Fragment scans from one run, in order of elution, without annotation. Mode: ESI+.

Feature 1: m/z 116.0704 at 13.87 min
102.9418	4
116.0712	100

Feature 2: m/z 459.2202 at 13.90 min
123.0422	22
137.0587	41
149.0954	16
163.0726	24
165.0872	16
179.1042	19
182.1641	15
193.0752	15
199.0230	15
209.0850	21
219.0970	14
223.0723	14
229.0831	27
230.0920	16
239.0925	23
243.0910	19
249.9921	17
250.1937	21
269.0812	18
295.1455	16
325.1570	17
339.1463	14
367.0280	18
373.1938	18
373.3065	21
412.8647	19
433.2553	25
438.0074	19
444.2802	16
454.3560	15
456.4370	17
457.1887	25
457.2428	59
457.2758	25
457.3045	31
459.2235	100

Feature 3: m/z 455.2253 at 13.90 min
109.1006	26
123.0480	26
137.0554	72
139.0724	18
153.0470	15
155.0666	14
165.0517	29
179.0727	13
187.0339	51
193.1207	27
195.0965	16
209.0780	60
211.0908	22
223.0995	33
229.0866	23
237.1076	23
249.1111	13
249.1501	29
251.1231	14
269.1403	16
283.0842	16
283.1175	14
309.1332	20
323.1664	22
367.1367	15
367.1767	14
379.2055	15
381.1927	14
407.2107	15
411.2319	14
452.2573	16
452.3013	14
453.2127	76
453.2781	30
453.3309	44
455.2238	100

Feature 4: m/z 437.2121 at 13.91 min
121.0274	29
121.0608	53
123.0416	24
133.0493	31
137.0568	80
139.0750	27
163.0749	36
171.1026	24
179.0694	30
181.0456	27
182.1462	24
191.1067	22
193.0816	23
198.0456	30
198.9771	34
207.1005	41
207.1390	24
221.0945	24
223.0937	30
228.9971	42
229.1235	56
231.0982	29
237.0754	24
237.1127	25
237.9151	29
247.2083	26
267.1185	23
283.0178	27
305.2169	36
335.2053	26
378.2906	33
379.2055	56
422.4027	24
435.2043	100
435.2735	73
435.3122	60

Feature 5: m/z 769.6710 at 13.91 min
95.0873	12
135.1187	13
164.0812	14
165.9890	15
166.0456	13
170.9781	25
179.0013	78
181.9851	12
193.0849	26
195.0009	32
196.0460	16
196.9901	14
210.9911	28
213.0124	33
214.0146	21
223.0974	17
229.0007	17
237.1060	15
249.1113	13
259.1307	17
269.0815	16
271.1090	12
287.1317	13
311.1532	14
323.1939	12
331.2683	19
343.1639	14
352.8215	14
487.2250	12
488.2212	15
641.3304	13
766.4333	35
766.7459	16
767.4690	24
767.5474	17
769.6730	100

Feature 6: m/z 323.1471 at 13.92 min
78.9758	2
93.0691	3
123.0425	3
128.0636	2
137.0536	3
165.0664	3
168.0295	2
199.0713	2
221.1516	2
237.1077	4
239.0700	5
251.0941	4
255.0617	2
259.0880	2
265.1115	2
266.1106	2
267.0619	2
269.0839	2
270.0395	2
275.1429	2
276.2041	2
279.9111	2
281.0373	3
281.0785	31
281.7037	2
282.0771	3
286.1866	2
294.0704	3
297.1072	3
299.0768	2
299.0973	4
321.1280	7
321.1708	13
321.2020	5
321.2437	4
323.1476	100

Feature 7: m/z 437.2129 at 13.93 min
123.0399	24
137.0612	16
137.1343	14
169.0538	16
179.0980	13
181.0873	20
183.0617	29
193.0812	23
197.0730	14
211.0560	13
211.1042	15
217.0491	14
235.0559	13
237.1073	14
253.1064	14
254.8876	13
263.0930	14
265.1038	15
267.1179	17
268.1845	13
293.1394	18
295.1510	13
306.2138	14
307.1495	24
319.1857	13
335.2234	14
347.1394	22
348.1897	23
349.1594	18
387.1247	19
411.9994	15
435.1766	17
435.1965	23
435.2359	25
435.2881	29
437.2126	100

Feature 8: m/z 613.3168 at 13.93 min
122.0339	24
137.0457	24
177.0797	31
181.0874	36
201.0172	27
229.0344	20
245.0462	19
252.1285	29
253.1019	23
254.1082	22
255.1222	51
257.0800	19
267.1508	28
271.1151	28
279.1218	27
284.1252	23
294.1388	21
295.1544	35
301.1577	24
311.1397	22
325.1231	20
327.2205	24
341.1553	28
354.2438	21
360.3302	31
377.1949	21
389.1905	20
425.2133	31
431.3449	21
483.2621	46
495.2012	24
600.2363	30
610.1667	22
610.3520	43
610.5655	20
611.3000	100

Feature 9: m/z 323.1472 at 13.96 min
85.9444	4
97.9650	4
101.0592	4
112.1141	3
115.0548	4
123.0399	9
165.0816	4
179.0757	4
180.0410	3
193.0844	3
207.0453	3
215.8731	3
217.0427	4
222.0796	3
235.0926	4
237.1151	4
239.0704	7
247.2070	5
249.1060	3
255.0650	4
257.8623	3
261.8903	3
263.1709	4
281.0765	32
281.1396	3
285.9911	4
293.1365	3
294.0763	5
295.0766	3
299.0883	11
311.1394	4
321.1336	12
321.1682	8
321.2113	4
321.2599	3
323.1497	100

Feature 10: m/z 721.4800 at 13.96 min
95.0848	12
123.0446	10
123.0830	7
125.0052	8
127.0149	9
133.1021	13
148.9986	10
169.1096	8
209.1113	7
215.1237	7
235.1238	8
261.2222	9
277.1837	10
278.2851	10
335.2685	14
338.3492	14
349.1326	9
377.2816	8
393.2067	13
398.9812	7
402.2562	8
421.2109	9
443.2585	8
496.2897	9
595.4688	100
596.4765	26
597.4781	14
599.5123	14
640.5157	7
677.9987	9
685.4280	26
718.0229	12
719.3478	9
719.3718	9
719.6029	8
721.4709	78

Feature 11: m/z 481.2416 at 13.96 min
90.9794	18
123.0397	45
124.0441	14
155.1038	16
161.0971	27
167.0641	17
183.0690	14
191.0692	26
195.1052	35
207.0324	15
223.0932	38
226.2329	15
235.1278	15
237.1196	20
251.0654	64
251.1254	25
252.0741	21
253.1072	21
275.1143	15
281.1389	25
285.1276	17
291.1595	14
295.1527	36
299.3021	18
311.2214	21
347.2548	16
369.2162	16
413.0308	16
417.2721	18
421.3272	16
422.2394	16
425.1735	14
431.3104	15
479.2028	36
479.2349	100
481.2428	58

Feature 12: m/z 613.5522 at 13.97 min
100.0766	8
113.0244	11
123.0429	9
137.0633	19
138.9572	13
153.0894	14
181.0804	17
219.9959	8
221.1605	9
249.1162	8
253.0980	18
253.1730	11
271.1183	9
275.0278	8
285.1374	10
293.1667	9
307.1441	11
329.1569	8
341.1480	11
355.0723	14
363.1391	8
367.1663	14
369.1158	10
369.1989	10
476.2454	8
549.2955	8
565.5478	10
571.9792	8
573.3038	9
610.3373	8
611.2941	10
611.3641	10
611.3995	17
611.4426	11
611.5160	11
613.5513	100

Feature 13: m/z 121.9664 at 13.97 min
93.0687	30
113.9553	46
121.9692	100

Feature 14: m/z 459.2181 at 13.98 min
116.0768	20
121.0264	18
122.0670	17
123.0437	44
125.1331	21
137.0548	32
139.0646	19
163.0726	20
169.1707	17
179.0665	34
181.0898	19
181.1187	24
184.0675	20
191.0726	23
193.0835	28
197.0811	54
197.9404	19
211.0917	19
212.1106	21
235.1380	22
239.0932	39
253.0627	17
253.1012	20
261.1426	19
269.1393	31
309.1267	17
323.1482	20
349.2657	21
395.1949	29
395.9612	21
399.2212	21
444.2679	17
456.2277	24
457.2206	60
457.2896	48
459.2229	100

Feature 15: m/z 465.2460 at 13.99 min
114.0661	20
123.0413	53
140.0429	18
155.0676	17
165.0956	18
166.0655	24
193.0824	32
195.0966	19
205.0823	25
207.0265	17
214.1186	26
224.1181	18
235.1277	23
237.1099	74
265.2578	19
269.1141	17
287.1245	23
297.0865	36
316.7809	26
317.0482	18
339.1750	19
345.2809	20
349.2677	18
377.1183	20
395.1935	18
407.1879	33
409.2528	18
424.1432	18
440.3109	49
461.0325	18
462.3565	27
463.1947	43
463.2249	51
463.2655	31
463.3413	30
465.2455	100

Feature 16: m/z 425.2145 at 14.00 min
80.9746	12
123.0421	26
134.0950	12
137.0594	24
139.0754	12
151.0746	21
165.0918	13
181.0829	18
193.0833	25
193.1222	12
195.1012	36
205.0793	11
209.0814	27
219.0967	14
223.1175	11
235.1243	13
237.0772	21
237.1076	37
253.1043	13
265.1389	12
266.1439	12
293.1328	20
295.1496	58
297.0965	13
305.1867	11
306.1555	21
333.1675	21
335.1450	15
335.2162	12
349.1589	12
363.1418	12
364.0255	13
367.1758	21
368.1746	14
423.2029	100
423.2925	23

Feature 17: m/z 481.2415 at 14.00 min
123.1168	20
137.0582	60
147.1253	19
181.0816	18
191.0697	21
221.1190	16
234.1153	16
235.1262	21
237.1092	39
249.1504	29
249.9478	18
251.0723	49
253.1049	24
254.0727	21
259.0959	16
263.1291	17
269.0779	19
269.1407	19
275.1607	24
282.1604	16
293.1355	25
293.1729	21
295.1249	18
339.1872	25
349.2016	19
350.1756	18
351.1732	16
353.2016	28
364.2230	16
389.2125	16
393.2282	22
412.1118	20
423.2160	18
437.1816	17
479.2418	59
481.2443	100

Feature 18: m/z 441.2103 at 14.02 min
123.0425	13
124.0449	10
130.1230	8
161.1308	7
179.0630	7
181.0806	10
186.0919	7
192.0726	7
193.0818	24
195.1370	8
198.0686	6
209.0716	12
209.1161	7
212.0969	7
223.0950	7
235.1267	8
237.1114	17
238.1055	9
261.1428	7
265.1039	7
266.0278	6
268.1214	7
281.1458	9
291.1623	12
292.1675	6
293.0308	6
313.1569	8
325.1536	7
328.1384	7
351.1792	8
371.1794	8
400.0055	7
403.1875	15
439.1960	29
439.2349	48
441.2129	100

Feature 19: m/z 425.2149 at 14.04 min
81.0268	11
90.9803	9
123.0402	52
126.0253	8
132.0972	9
137.0544	8
139.0416	9
151.0735	9
153.0541	9
169.0375	11
177.1606	9
179.0686	12
179.1029	13
180.0991	10
189.0895	8
195.1348	9
197.0848	17
211.0710	9
235.0849	9
235.1052	13
238.9279	10
251.1285	10
253.0736	10
253.1353	12
255.1259	9
256.1061	9
279.1494	11
295.2020	8
307.1887	9
315.1848	8
337.1538	9
347.1580	9
352.1799	9
423.2014	60
423.3107	9
425.2187	100

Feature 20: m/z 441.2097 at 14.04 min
100.0829	12
121.1048	9
123.0428	46
137.0576	26
137.0969	11
138.0685	11
165.0484	13
179.0649	10
181.0828	21
195.0944	10
207.0954	11
211.0917	9
235.1209	9
237.1096	32
239.0947	10
251.0952	12
255.1211	22
279.1197	15
295.1573	26
307.1144	9
309.1744	14
312.1477	13
315.1429	10
325.1282	9
353.6800	12
363.2262	11
379.1994	11
393.9984	10
403.1807	10
411.1689	12
435.4842	12
439.1207	9
439.1970	38
439.2385	51
439.4168	9
441.2112	100

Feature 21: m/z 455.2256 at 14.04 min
90.9756	13
122.1032	15
123.0419	43
128.0801	15
132.0731	13
135.0042	13
137.0571	54
178.9268	13
183.0633	15
197.0751	25
208.0745	17
209.0748	58
211.0905	19
221.0827	15
225.1046	13
227.0663	13
227.0940	17
229.0933	13
251.1331	26
267.1418	22
269.1360	17
289.1372	13
323.1692	14
325.1631	16
333.0248	13
351.1671	13
369.1774	13
379.1624	13
384.2422	13
412.2170	13
436.4259	22
453.1397	13
453.2109	51
453.2493	29
453.3433	25
455.2282	100

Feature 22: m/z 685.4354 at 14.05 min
682.6966	1
685.4356	100

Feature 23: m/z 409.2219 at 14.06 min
109.0654	13
123.0423	10
123.0797	9
153.0476	14
165.0878	18
177.0912	26
179.0875	12
183.0633	10
193.1232	11
195.0633	9
196.1068	11
197.0764	12
207.1065	11
209.0806	14
214.0671	12
219.0992	11
221.0915	10
225.0785	9
235.1037	10
235.1485	9
238.1068	10
251.0872	17
251.1230	16
263.1405	14
265.1411	9
277.1830	10
285.0904	9
294.1423	19
301.2023	10
339.1073	9
342.2114	18
345.2585	11
353.1735	14
407.1936	43
407.2373	40
409.2209	100

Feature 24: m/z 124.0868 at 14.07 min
82.9465	7
84.0461	7
124.0869	100

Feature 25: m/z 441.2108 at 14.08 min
123.0403	60
131.0659	20
137.0593	21
165.0551	20
169.0350	21
177.0910	34
179.1043	21
181.0830	20
193.0395	23
193.0872	34
195.1028	34
197.0380	34
197.0790	47
209.0827	51
211.0932	19
221.1188	21
223.1015	26
225.1071	20
235.0927	24
239.0822	27
251.0900	20
264.0398	20
271.1151	28
283.1411	21
337.2370	20
352.6794	36
353.6768	30
354.1943	22
360.1887	20
389.6985	34
395.2284	21
403.1892	21
439.1590	31
439.1997	59
439.2363	100
441.2149	98

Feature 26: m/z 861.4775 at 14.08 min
123.0292	7
137.0459	5
181.0857	5
183.9761	6
195.0927	7
198.9633	10
201.0829	5
215.0480	5
218.9221	5
235.1283	9
249.0704	7
253.1418	5
270.1387	7
270.9903	21
277.1431	5
310.1416	6
321.1948	5
329.0290	11
358.1922	5
371.1642	5
404.2173	5
421.1400	6
505.0652	6
583.2535	31
584.2468	11
604.2141	7
605.2336	37
606.2393	7
642.4554	6
803.2149	9
842.2357	8
843.7324	5
858.0857	9
859.4515	7
859.6309	6
861.4708	100

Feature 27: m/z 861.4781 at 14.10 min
155.0657	3
204.1261	3
209.0839	2
211.0951	2
211.9713	2
228.9748	2
236.2339	2
270.9866	5
281.0992	3
285.1411	2
297.1477	3
329.0280	10
337.9792	2
342.0182	2
358.2141	2
365.2055	3
408.2461	2
517.3469	2
520.2193	2
539.3220	3
552.3132	3
574.4913	2
580.5289	2
583.0758	2
583.2495	12
584.2487	2
585.2596	4
605.2408	13
606.2285	3
684.3337	2
689.6190	2
857.7383	2
859.4605	3
859.7117	3
859.7592	3
861.4752	100

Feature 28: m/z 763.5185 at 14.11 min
101.0703	100
102.0749	13
102.0936	5
102.1183	4
116.0737	3
123.0441	5
137.1325	4
154.0198	5
164.9864	4
170.9800	4
178.9973	4
182.9782	6
193.0065	3
198.9791	4
208.1056	5
210.9643	4
226.0765	5
229.2100	4
237.1124	7
282.2832	6
309.3357	4
323.2243	4
324.2021	3
331.2539	3
383.1561	4
397.1444	4
419.1941	4
487.2269	9
549.2919	3
571.3570	4
743.4737	4
744.4760	8
760.4156	5
761.3931	10
761.4752	13
763.5123	5

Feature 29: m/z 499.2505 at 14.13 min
97.1002	11
123.0411	31
163.0803	13
167.0325	13
177.0157	15
179.0686	12
181.0799	14
193.0811	13
195.0989	13
197.0789	21
222.0780	11
225.0744	13
235.1277	16
237.1141	13
237.1474	32
249.1087	11
249.1500	15
255.1206	16
265.2676	14
269.1443	13
293.1717	15
295.1617	15
297.1374	19
307.1562	15
329.1402	11
365.1116	11
367.1804	15
369.1894	16
370.1945	11
393.2216	16
484.2612	12
496.2351	13
496.2814	16
497.1919	14
497.2388	71
499.2556	100

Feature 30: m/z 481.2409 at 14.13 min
87.0816	13
101.0699	13
123.0431	33
123.0777	12
137.0536	17
165.0978	15
169.0459	12
175.0355	12
177.0933	27
183.0595	11
205.1981	13
209.0718	12
220.1510	13
221.1190	31
234.1177	12
235.1266	15
237.1104	18
251.0711	22
254.1125	15
279.1148	15
291.1295	12
291.2305	12
295.1143	12
295.1526	21
299.1125	13
334.9875	12
351.1780	27
379.0880	15
379.1974	15
393.1454	12
464.4349	15
479.1677	17
479.2228	65
479.2574	49
479.3300	17
481.2415	100

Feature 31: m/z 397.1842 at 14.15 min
97.1021	9
109.1023	13
113.0591	9
123.0405	29
137.0538	16
138.0625	10
149.0587	12
166.0498	9
167.0509	9
179.1037	11
181.0839	20
193.1017	9
205.0763	11
207.1387	13
208.1064	13
223.0945	19
226.2075	9
237.1499	12
239.0869	16
249.1150	20
251.1324	14
253.1142	11
254.1051	9
268.1168	23
291.1514	14
297.0731	9
307.1554	16
312.1566	12
328.1952	13
352.6734	13
381.2025	11
395.1709	41
395.2065	53
395.3010	10
395.3411	15
397.1812	100

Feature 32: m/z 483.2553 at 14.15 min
97.1022	13
123.0432	13
125.0222	11
163.0768	14
164.0860	11
177.0884	12
179.1096	17
193.0865	11
199.0310	10
214.1176	10
236.1402	14
237.1127	22
240.2317	10
249.1061	16
253.0918	13
293.1357	10
293.1788	16
295.1487	17
310.1346	13
339.1617	10
346.2056	14
351.1653	12
353.1510	13
353.1871	11
389.2115	10
395.2253	13
407.1964	12
410.2286	13
422.1878	11
441.2912	11
453.3388	13
464.2704	11
480.2222	12
481.1772	10
481.2502	81
483.2597	100

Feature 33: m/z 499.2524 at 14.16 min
97.1027	14
109.0241	14
123.0388	51
137.0618	15
140.0825	14
163.0766	31
171.0426	18
177.0874	45
181.0864	33
193.0922	14
195.1008	21
197.0816	18
207.0598	15
221.0799	15
221.1135	16
223.0901	20
237.1083	31
239.1292	16
244.0538	14
267.1172	30
278.1407	14
279.1214	28
281.1691	15
293.1430	22
295.1525	14
310.1777	28
323.1523	18
357.1846	17
367.1666	17
395.1738	16
448.3466	15
496.2391	35
496.2688	22
497.2346	95
497.3626	27
499.2509	100

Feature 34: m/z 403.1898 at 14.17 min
99.0500	10
139.0376	11
139.0756	9
163.0693	8
197.0738	18
197.1145	7
211.0874	17
228.2355	9
231.0990	8
243.0633	14
255.1328	14
272.0775	8
275.1907	8
277.1403	7
279.1199	8
301.1433	8
303.1378	9
307.0544	8
311.1421	9
313.1246	10
313.1495	11
333.3844	7
334.1109	13
335.1226	32
336.1365	20
345.2390	8
347.1761	9
353.1390	9
353.1929	8
386.3125	9
388.0536	9
401.1692	22
401.2164	23
401.2619	8
401.2935	15
403.1884	100

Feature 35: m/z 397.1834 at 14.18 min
80.0236	10
95.0459	11
100.0747	15
123.0413	41
125.0161	11
137.0609	18
138.9721	11
147.0772	11
155.0209	12
169.0450	11
179.0662	13
179.1050	13
181.0890	16
183.1036	13
209.0778	43
211.0962	14
235.1284	21
237.1088	14
239.0929	12
263.0607	12
271.1170	12
276.0876	13
277.1495	11
293.2052	13
307.1551	14
311.0911	11
314.7936	15
335.1793	11
336.2966	13
337.1576	14
337.2109	19
354.9026	12
369.1996	13
377.1558	12
395.1646	34
395.2047	100

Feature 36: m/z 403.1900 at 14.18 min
80.9501	12
123.0404	37
133.0656	10
161.0970	17
179.0690	11
195.0996	11
197.0817	47
207.0985	12
213.1048	15
225.0699	10
233.1250	12
235.0966	11
236.0646	11
239.1267	13
255.1302	19
271.1232	25
275.8982	16
277.0950	14
279.0860	13
291.1604	12
301.0659	11
317.1703	12
327.1749	14
329.2630	17
333.1201	14
334.1087	11
335.1282	96
336.1232	35
337.1272	10
347.2694	42
354.1901	14
371.1675	14
400.9977	13
401.1799	51
401.3168	28
403.1906	100

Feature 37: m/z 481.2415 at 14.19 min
123.0409	23
127.0814	14
147.0808	15
151.0670	13
179.1049	14
193.0853	17
195.0965	21
206.1642	18
207.0997	33
209.0934	20
211.9939	15
221.1146	24
237.0853	29
237.1090	18
247.1257	13
249.1092	17
251.0711	78
251.1250	19
253.1495	16
269.0811	23
271.1304	14
281.2143	14
291.1081	16
291.1812	14
293.1566	14
295.1568	31
296.1526	15
351.1748	23
353.1884	17
403.3758	18
411.1996	14
425.2643	22
478.2484	16
479.2139	40
479.2622	78
481.2422	100

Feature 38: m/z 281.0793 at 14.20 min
91.0539	9
99.0459	10
100.0771	12
111.0802	16
121.1016	13
149.0849	13
162.0995	10
165.0902	11
169.0874	12
181.0880	10
197.0963	9
213.0492	18
217.8731	9
221.2309	11
222.0929	12
223.0940	7
223.1324	22
245.2253	15
247.2386	11
265.2566	17
279.1332	22
279.1659	13
281.0817	100

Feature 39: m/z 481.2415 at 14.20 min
111.0831	13
121.0635	20
123.0434	21
151.1021	11
163.1448	13
177.0883	23
179.0676	12
194.0999	13
195.0637	13
208.1750	14
209.1094	12
235.1265	13
251.0655	25
269.0863	12
277.1455	12
289.1411	12
293.1732	14
307.1518	13
309.1675	15
309.2237	12
320.2622	12
335.1776	14
362.1893	12
391.2414	12
395.2860	15
414.1783	13
421.2079	13
435.1974	12
435.2407	13
441.1247	17
451.8246	15
478.2618	20
478.3872	12
479.2273	37
479.2477	36
481.2393	100

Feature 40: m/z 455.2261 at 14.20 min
111.0062	13
117.9604	18
123.0406	34
137.0579	66
139.1292	14
153.0504	19
187.0408	29
188.8697	20
193.0795	14
197.0784	39
205.0842	29
207.0948	14
208.8833	23
221.0521	16
223.0972	16
229.0936	24
230.0881	18
230.7791	19
247.0965	21
249.7899	14
251.1199	14
265.1464	17
269.0934	13
280.0995	13
280.1266	13
313.1247	13
321.1825	22
327.1841	14
367.2083	13
379.1789	16
391.3348	16
395.2759	17
453.2165	36
453.2782	19
453.3305	33
455.2307	100

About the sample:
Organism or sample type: Citrus sinensis
Instrument: maXis 4G
Preparation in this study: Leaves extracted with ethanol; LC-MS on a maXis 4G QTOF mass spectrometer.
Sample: extract: ethanol; method: maXis 4G LC-MS; material: leaf
Title: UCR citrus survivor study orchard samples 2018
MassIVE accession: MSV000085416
